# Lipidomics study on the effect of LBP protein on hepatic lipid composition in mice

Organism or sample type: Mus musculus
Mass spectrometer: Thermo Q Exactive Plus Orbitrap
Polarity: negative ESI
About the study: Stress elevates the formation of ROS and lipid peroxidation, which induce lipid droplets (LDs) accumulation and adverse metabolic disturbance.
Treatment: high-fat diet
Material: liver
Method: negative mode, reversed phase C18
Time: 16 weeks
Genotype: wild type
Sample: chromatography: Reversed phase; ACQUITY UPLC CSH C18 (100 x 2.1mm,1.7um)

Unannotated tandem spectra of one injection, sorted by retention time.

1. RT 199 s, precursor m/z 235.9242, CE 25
No.	mass/charge	INTENSITY
1	78.6559	5
2	87.6410	5
3	87.9235	34
4	92.6600	5
5	102.9468	6
6	103.9184	100
7	104.9260	9
8	105.9341	11
9	106.9421	9
10	108.0772	5
11	108.6798	5
12	110.9217	5
13	123.9448	15
14	124.0051	6
15	146.9366	25
16	161.6354	5
17	168.0261	39
18	189.8107	8
19	190.9266	26
20	226.8678	5
21	229.3117	8
22	235.9224	12

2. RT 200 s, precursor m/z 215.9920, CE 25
No.	mass/charge	INTENSITY
1	125.8714	6
2	144.0070	2
3	157.8612	6
4	215.9913	100

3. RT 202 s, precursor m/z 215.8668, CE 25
No.	mass/charge	INTENSITY
1	125.8714	100
2	144.0068	61
3	157.8610	96

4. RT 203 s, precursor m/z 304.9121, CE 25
No.	mass/charge	INTENSITY
1	126.9031	7
2	130.9817	4
3	146.9591	17
4	158.9765	15
5	174.9541	100

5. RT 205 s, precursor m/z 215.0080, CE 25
No.	mass/charge	INTENSITY
1	214.9589	1
2	215.0078	100
3	215.0466	1
4	215.0568	1

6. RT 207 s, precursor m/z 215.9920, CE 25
No.	mass/charge	INTENSITY
1	125.8716	1
2	144.0073	2
3	215.9915	100

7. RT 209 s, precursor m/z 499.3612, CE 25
No.	mass/charge	INTENSITY
1	110.9302	7
2	125.0952	86
3	153.8961	7
4	159.1775	8
5	174.9545	11
6	187.0953	43
7	243.1224	48
8	255.2315	100
9	261.1320	63
10	274.2854	7
11	294.8860	18
12	304.9102	6
13	356.3494	6
14	390.7382	7
15	499.3613	59

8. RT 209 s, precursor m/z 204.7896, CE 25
No.	mass/charge	INTENSITY
1	78.9171	25
2	113.0227	5
3	116.9988	2
4	131.0332	2
5	158.9490	19
6	160.9655	9
7	160.9883	2
8	161.0023	4
9	161.0342	4
10	162.0179	2
11	162.8917	5
12	176.9699	2
13	177.0168	2
14	179.0531	1
15	204.7897	100

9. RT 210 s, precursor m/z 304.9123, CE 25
No.	mass/charge	INTENSITY
1	126.9032	9
2	130.9814	5
3	146.9592	16
4	158.9766	14
5	174.9542	100

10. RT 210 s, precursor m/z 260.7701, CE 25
No.	mass/charge	INTENSITY
1	90.9317	10
2	125.0954	42
3	126.9032	44
4	146.9220	10
5	156.9327	8
6	158.9370	7
7	187.0957	100
8	195.2005	7
9	214.9239	14
10	231.7741	9
11	260.7700	32

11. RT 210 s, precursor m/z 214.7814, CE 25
No.	mass/charge	INTENSITY
1	170.8289	94
2	214.7814	100

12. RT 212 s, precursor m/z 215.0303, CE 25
No.	mass/charge	INTENSITY
1	214.9690	1
2	215.0078	100
3	215.0469	1
4	215.0572	1
5	215.1260	1

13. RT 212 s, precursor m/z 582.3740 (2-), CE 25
No.	mass/charge	INTENSITY
1	88.0650	12
2	89.5853	15
3	99.1021	12
4	126.2049	13
5	126.2976	13
6	165.6362	14
7	177.6318	12
8	227.0781	39
9	297.2781	52
10	301.5471	26
11	522.3547	100
12	536.2219	14
13	868.8628	15

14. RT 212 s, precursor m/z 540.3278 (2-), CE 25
No.	mass/charge	INTENSITY
1	75.0927	7
2	157.0424	7
3	173.5586	7
4	234.6844	9
5	255.2304	43
6	425.2705	7
7	429.2183	9
8	471.8499	8
9	480.3058	100
10	665.3561	8

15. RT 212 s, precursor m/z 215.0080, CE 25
No.	mass/charge	INTENSITY
1	214.9584	1
2	215.0078	100
3	215.1269	1

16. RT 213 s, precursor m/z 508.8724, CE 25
No.	mass/charge	INTENSITY
1	174.9541	38
2	224.0672	5
3	283.2621	65
4	304.8720	5
5	304.9115	100
6	310.8698	6

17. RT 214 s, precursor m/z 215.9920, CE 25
No.	mass/charge	INTENSITY
1	144.0073	2
2	215.9913	100

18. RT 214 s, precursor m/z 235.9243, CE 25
No.	mass/charge	INTENSITY
1	87.6436	6
2	87.9233	23
3	98.2578	8
4	103.4792	7
5	103.9183	65
6	123.9445	12
7	124.0050	17
8	146.9364	10
9	168.0260	100
10	190.9260	18
11	220.9854	7
12	226.9196	23

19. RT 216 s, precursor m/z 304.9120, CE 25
No.	mass/charge	INTENSITY
1	146.9592	19
2	174.9541	100

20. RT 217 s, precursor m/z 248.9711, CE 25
No.	mass/charge	INTENSITY
1	112.9838	100
2	180.9103	75
3	198.9213	5
4	248.9712	96

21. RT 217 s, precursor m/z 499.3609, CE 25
No.	mass/charge	INTENSITY
1	97.0644	13
2	125.0954	98
3	174.9541	14
4	187.0953	54
5	226.8851	19
6	243.1219	45
7	255.2311	100
8	261.1328	52
9	278.9145	10
10	294.8849	21
11	304.9128	8
12	358.0603	6
13	362.8763	9
14	393.1641	7
15	499.3616	53

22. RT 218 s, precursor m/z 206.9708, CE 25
No.	mass/charge	INTENSITY
1	118.9912	14
2	162.9809	100
3	206.9707	41

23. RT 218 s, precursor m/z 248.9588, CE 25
No.	mass/charge	INTENSITY
1	112.9838	100
2	136.9078	4
3	180.9099	65
4	198.9203	4

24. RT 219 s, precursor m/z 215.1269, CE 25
No.	mass/charge	INTENSITY
1	214.9582	1
2	215.0078	100
3	215.0465	1
4	215.0558	1
5	215.1254	1

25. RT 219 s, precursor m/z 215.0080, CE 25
No.	mass/charge	INTENSITY
1	214.9584	1
2	215.0078	100
3	215.0465	1
4	215.0562	1
5	215.1254	1

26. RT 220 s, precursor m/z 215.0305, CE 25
No.	mass/charge	INTENSITY
1	214.9692	1
2	215.0078	100
3	215.0469	1
4	215.0569	1
5	215.1255	1

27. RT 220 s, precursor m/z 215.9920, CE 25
No.	mass/charge	INTENSITY
1	125.8716	1
2	144.0071	2
3	157.8614	1
4	215.9916	100

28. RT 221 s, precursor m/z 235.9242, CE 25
No.	mass/charge	INTENSITY
1	76.6212	8
2	87.9233	21
3	98.2548	7
4	99.9732	7
5	103.9184	83
6	123.9444	10
7	124.0055	10
8	146.9369	19
9	168.0259	100
10	190.9256	20
11	191.9149	9
12	235.9255	10

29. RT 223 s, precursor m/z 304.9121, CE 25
No.	mass/charge	INTENSITY
1	146.9592	17
2	174.9542	100

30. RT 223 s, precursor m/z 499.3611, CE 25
No.	mass/charge	INTENSITY
1	95.9385	7
2	97.0640	7
3	125.0951	100
4	158.9763	10
5	165.9756	7
6	172.8740	7
7	174.9536	15
8	187.0954	48
9	227.2331	15
10	243.1213	45
11	250.8932	8
12	255.2307	94
13	261.1323	56
14	294.8866	47
15	304.9114	11
16	307.0584	8
17	362.8789	9
18	458.1411	8
19	485.8746	8
20	499.3622	41

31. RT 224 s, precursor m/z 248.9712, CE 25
No.	mass/charge	INTENSITY
1	112.9838	79
2	180.9104	62
3	248.9712	100

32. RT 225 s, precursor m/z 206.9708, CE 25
No.	mass/charge	INTENSITY
1	118.9912	16
2	161.0436	4
3	162.9809	100
4	206.9707	46

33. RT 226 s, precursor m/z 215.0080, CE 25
No.	mass/charge	INTENSITY
1	214.9589	1
2	215.0078	100
3	215.0465	1
4	215.0561	1
5	215.1246	1

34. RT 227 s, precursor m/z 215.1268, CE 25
No.	mass/charge	INTENSITY
1	214.9584	1
2	215.0078	100
3	215.0468	1
4	215.0565	1

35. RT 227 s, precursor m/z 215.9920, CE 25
No.	mass/charge	INTENSITY
1	144.0069	2
2	215.9912	100

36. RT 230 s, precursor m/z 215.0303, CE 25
No.	mass/charge	INTENSITY
1	214.9580	1
2	215.0078	100
3	215.0467	1
4	215.0555	1
5	215.1260	1

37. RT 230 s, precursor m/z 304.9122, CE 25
No.	mass/charge	INTENSITY
1	146.9593	18
2	174.9541	100

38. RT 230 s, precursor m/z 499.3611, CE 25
No.	mass/charge	INTENSITY
1	125.0952	95
2	144.8717	8
3	168.0233	7
4	174.9541	9
5	187.0957	51
6	227.2224	18
7	243.1222	38
8	255.2313	100
9	261.1321	64
10	294.8851	39
11	362.8756	11
12	400.2185	8
13	445.5448	8
14	469.7770	7
15	499.3645	45

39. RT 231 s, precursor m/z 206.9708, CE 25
No.	mass/charge	INTENSITY
1	118.9911	15
2	161.0440	5
3	162.9809	100
4	206.9707	46

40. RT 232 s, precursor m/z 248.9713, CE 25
No.	mass/charge	INTENSITY
1	112.9838	75
2	180.9104	53
3	248.9712	100

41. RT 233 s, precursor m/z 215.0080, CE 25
No.	mass/charge	INTENSITY
1	214.9594	1
2	214.9690	1
3	215.0078	100
4	215.0467	1
5	215.0570	1

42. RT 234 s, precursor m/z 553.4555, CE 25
No.	mass/charge	INTENSITY
1	112.9829	62
2	140.0398	40
3	140.1290	50
4	226.1783	100
5	251.2267	42
6	320.9434	59

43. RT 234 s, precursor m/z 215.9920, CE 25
No.	mass/charge	INTENSITY
1	144.0071	2
2	215.9913	100

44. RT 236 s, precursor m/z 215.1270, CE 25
No.	mass/charge	INTENSITY
1	214.9580	1
2	215.0078	100
3	215.0466	1
4	215.0558	1
5	215.1259	1

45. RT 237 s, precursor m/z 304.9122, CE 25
No.	mass/charge	INTENSITY
1	146.9592	16
2	158.9770	5
3	174.9541	100

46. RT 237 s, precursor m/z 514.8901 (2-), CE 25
No.	mass/charge	INTENSITY
1	75.3303	8
2	78.6626	9
3	79.1608	9
4	103.0345	9
5	103.2406	8
6	134.9095	9
7	140.7910	9
8	167.8177	8
9	174.9543	100
10	228.3847	16
11	242.9420	72
12	310.8685	67
13	310.9288	16
14	378.8546	47
15	991.0332	9

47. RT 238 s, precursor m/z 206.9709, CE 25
No.	mass/charge	INTENSITY
1	118.9911	16
2	161.0438	5
3	162.9809	100
4	206.9709	45

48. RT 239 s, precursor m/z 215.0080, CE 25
No.	mass/charge	INTENSITY
1	214.9583	1
2	215.0078	100
3	215.0467	1
4	215.0561	1
5	215.1259	1

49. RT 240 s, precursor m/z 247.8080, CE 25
No.	mass/charge	INTENSITY
1	180.0312	3
2	230.0080	4
3	246.1256	3
4	247.8076	100

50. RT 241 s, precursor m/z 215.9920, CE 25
No.	mass/charge	INTENSITY
1	144.0070	2
2	157.8610	1
3	215.9912	100

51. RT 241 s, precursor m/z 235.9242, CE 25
No.	mass/charge	INTENSITY
1	81.6663	6
2	81.8825	6
3	87.9234	17
4	103.9186	68
5	123.9450	11
6	126.2080	9
7	146.9366	9
8	155.4966	7
9	168.0261	100
10	190.9261	16
11	191.9170	10
12	197.2033	6
13	201.5603	6
14	222.2421	6
15	229.6990	10

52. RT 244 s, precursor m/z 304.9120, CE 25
No.	mass/charge	INTENSITY
1	146.9593	16
2	174.9541	100
3	304.9133	5

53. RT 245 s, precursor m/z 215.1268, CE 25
No.	mass/charge	INTENSITY
1	214.9588	1
2	215.0078	100
3	215.0465	1
4	215.0566	1
5	215.1251	1

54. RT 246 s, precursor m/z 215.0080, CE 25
No.	mass/charge	INTENSITY
1	214.9594	1
2	214.9689	1
3	215.0078	100
4	215.0465	1
5	215.0573	1
6	215.1261	1

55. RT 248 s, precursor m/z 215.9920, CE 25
No.	mass/charge	INTENSITY
1	144.0070	2
2	157.8610	1
3	172.0019	1
4	215.9917	100

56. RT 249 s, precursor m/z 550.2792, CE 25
No.	mass/charge	INTENSITY
1	229.8408	4
2	465.2266	5
3	465.3009	100
4	466.3018	7
5	550.2783	75

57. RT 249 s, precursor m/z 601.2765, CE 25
No.	mass/charge	INTENSITY
1	77.0798	8
2	101.0119	7
3	144.8562	8
4	155.8652	8
5	174.9532	12
6	227.7958	9
7	227.8190	15
8	465.3007	100
9	521.3229	12
10	533.2893	20

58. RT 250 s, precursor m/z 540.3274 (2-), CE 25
No.	mass/charge	INTENSITY
1	78.6591	12
2	79.5774	11
3	97.3072	11
4	108.6859	11
5	110.9300	12
6	124.5951	11
7	166.9800	14
8	169.4852	12
9	227.1619	28
10	255.2308	61
11	259.6330	12
12	301.5358	20
13	312.1511	13
14	318.9098	14
15	480.3094	100
16	556.0925	13
17	592.5565	13
18	910.7765	13
19	963.3304	12

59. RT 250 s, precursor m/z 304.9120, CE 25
No.	mass/charge	INTENSITY
1	146.9592	19
2	158.9766	5
3	174.9542	100
4	304.9125	4

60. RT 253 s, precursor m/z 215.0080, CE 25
No.	mass/charge	INTENSITY
1	214.9587	1
2	215.0079	100
3	215.0564	1
4	215.1263	1
